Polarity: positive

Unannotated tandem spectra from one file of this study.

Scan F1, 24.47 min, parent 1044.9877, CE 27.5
m/z 97.1009 (0.029) 102.1275 (1.000)

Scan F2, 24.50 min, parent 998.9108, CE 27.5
m/z 81.0697 (0.933) 93.0365 (0.829) 95.0852 (1.000) 109.1010 (0.699) 599.4988 (0.949)

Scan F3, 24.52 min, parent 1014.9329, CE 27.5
m/z 81.0698 (1.000) 83.0852 (0.535) 93.0364 (0.356) 95.0853 (0.854) 97.1009 (0.571) 109.1011 (0.449) 111.1165 (0.306) 603.5233 (0.311) 604.5343 (0.308) 714.6404 (0.421) 715.6426 (0.671)

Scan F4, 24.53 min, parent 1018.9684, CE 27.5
m/z 102.1274 (1.000)

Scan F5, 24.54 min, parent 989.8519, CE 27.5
m/z 69.0699 (0.620) 71.0854 (0.697) 74.0962 (0.649) 81.0699 (0.991) 83.0852 (0.875) 95.0851 (1.000) 97.1010 (0.668) 102.1275 (0.851) 109.1012 (0.634)

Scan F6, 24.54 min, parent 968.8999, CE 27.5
m/z 71.0855 (1.000) 81.0695 (0.372) 83.0851 (0.280) 85.1009 (0.670) 93.0364 (0.340) 95.0852 (0.486) 97.1008 (0.278) 619.5978 (0.342)

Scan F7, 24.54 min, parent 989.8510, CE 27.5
m/z 68.9939 (0.897) 69.0199 (0.938) 74.0963 (0.616) 81.0697 (0.851) 83.0854 (0.607) 95.0854 (0.965) 102.1276 (1.000)

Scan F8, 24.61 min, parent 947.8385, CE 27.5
m/z 81.0697 (0.833) 95.0852 (1.000) 98.3463 (0.944)

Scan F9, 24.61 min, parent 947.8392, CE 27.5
m/z 81.0697 (0.945) 98.3432 (1.000)

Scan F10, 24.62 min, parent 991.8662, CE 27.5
m/z 69.0697 (0.409) 81.0696 (0.646) 95.0852 (0.610) 97.1009 (0.436) 102.1275 (0.977) 991.8630 (1.000)

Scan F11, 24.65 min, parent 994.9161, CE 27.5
m/z 69.0697 (0.459) 71.0854 (0.827) 83.0854 (0.461) 85.1010 (0.895) 97.1010 (0.498) 102.1273 (1.000)

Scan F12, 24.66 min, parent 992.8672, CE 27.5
m/z 68.9438 (0.876) 69.0699 (0.994) 71.0854 (0.765) 81.0697 (0.596) 83.0854 (1.000) 95.0852 (0.686) 97.1011 (0.938) 992.8566 (0.685)

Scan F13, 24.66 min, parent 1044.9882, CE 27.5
m/z 98.3449 (0.076) 102.1275 (1.000)

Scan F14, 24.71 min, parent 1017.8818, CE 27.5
m/z 98.3465 (0.792) 102.1273 (1.000)

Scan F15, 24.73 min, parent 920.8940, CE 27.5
m/z 67.0542 (0.477) 69.0699 (0.801) 71.0854 (1.000) 81.0698 (0.856) 83.0853 (0.936) 85.1010 (0.517) 95.0854 (0.758) 97.1011 (1.000)

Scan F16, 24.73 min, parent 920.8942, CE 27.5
m/z 67.0544 (0.835) 69.0701 (0.850) 71.0855 (0.790) 81.0697 (0.871) 95.0854 (1.000) 109.1009 (0.552)

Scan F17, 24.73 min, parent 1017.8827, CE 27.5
m/z 98.3433 (1.000) 102.1276 (0.782)

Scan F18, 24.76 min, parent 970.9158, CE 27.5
m/z 69.0698 (0.533) 71.0853 (0.535) 75.0261 (0.655) 81.0697 (0.483) 83.0853 (0.481) 85.1010 (0.371) 93.0365 (1.000) 95.0853 (0.567) 97.1009 (0.755)

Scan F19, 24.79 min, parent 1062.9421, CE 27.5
m/z 81.0696 (0.640) 83.0853 (0.506) 85.1008 (0.367) 95.0853 (0.878) 97.1010 (1.000) 102.1277 (0.301) 109.1007 (0.354) 111.1165 (0.492) 717.6741 (0.783)

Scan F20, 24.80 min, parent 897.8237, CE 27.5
m/z 67.0542 (0.731) 69.0063 (0.675) 71.0854 (0.546) 81.0697 (0.979) 95.0853 (1.000) 109.1011 (0.678)

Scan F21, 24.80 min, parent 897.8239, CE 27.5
m/z 67.0543 (0.905) 81.0698 (1.000) 95.0853 (0.834) 601.5177 (0.658)

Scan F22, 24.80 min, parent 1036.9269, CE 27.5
m/z 81.0697 (0.618) 91.0541 (0.377) 95.0856 (0.715) 109.1009 (0.374) 691.6577 (1.000)

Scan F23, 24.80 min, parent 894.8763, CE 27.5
m/z 69.0698 (0.489) 71.0855 (1.000) 81.0698 (0.545) 83.0854 (0.472) 85.1010 (0.779) 264.2681 (0.725)

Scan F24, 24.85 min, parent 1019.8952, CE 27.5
m/z 95.0854 (0.532) 98.3467 (0.547) 102.1275 (0.656) 1019.8858 (1.000)

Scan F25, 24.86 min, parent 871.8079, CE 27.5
m/z 81.0696 (0.750) 95.0853 (0.710) 98.3433 (0.752) 184.0728 (1.000)

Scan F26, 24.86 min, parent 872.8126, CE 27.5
m/z 67.0542 (0.580) 69.0698 (0.337) 71.0854 (0.365) 81.0697 (0.808) 83.0853 (0.311) 85.1010 (0.281) 93.0697 (0.334) 95.0853 (0.843) 109.1010 (0.434) 184.0731 (0.756) 575.5009 (1.000) 599.5015 (0.508)

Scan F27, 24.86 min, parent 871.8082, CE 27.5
m/z 71.0854 (0.835) 81.0698 (1.000) 95.0853 (0.901) 184.0733 (0.921) 575.5001 (0.694)

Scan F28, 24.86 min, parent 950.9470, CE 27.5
m/z 81.0697 (0.069) 95.0853 (0.070) 97.1010 (0.056) 102.1275 (1.000)

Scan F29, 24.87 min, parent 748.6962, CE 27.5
m/z 147.1163 (0.339) 161.1326 (0.262) 184.0729 (0.341) 369.3511 (1.000)

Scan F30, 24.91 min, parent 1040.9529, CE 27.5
m/z 81.0697 (1.000) 95.0853 (0.718)
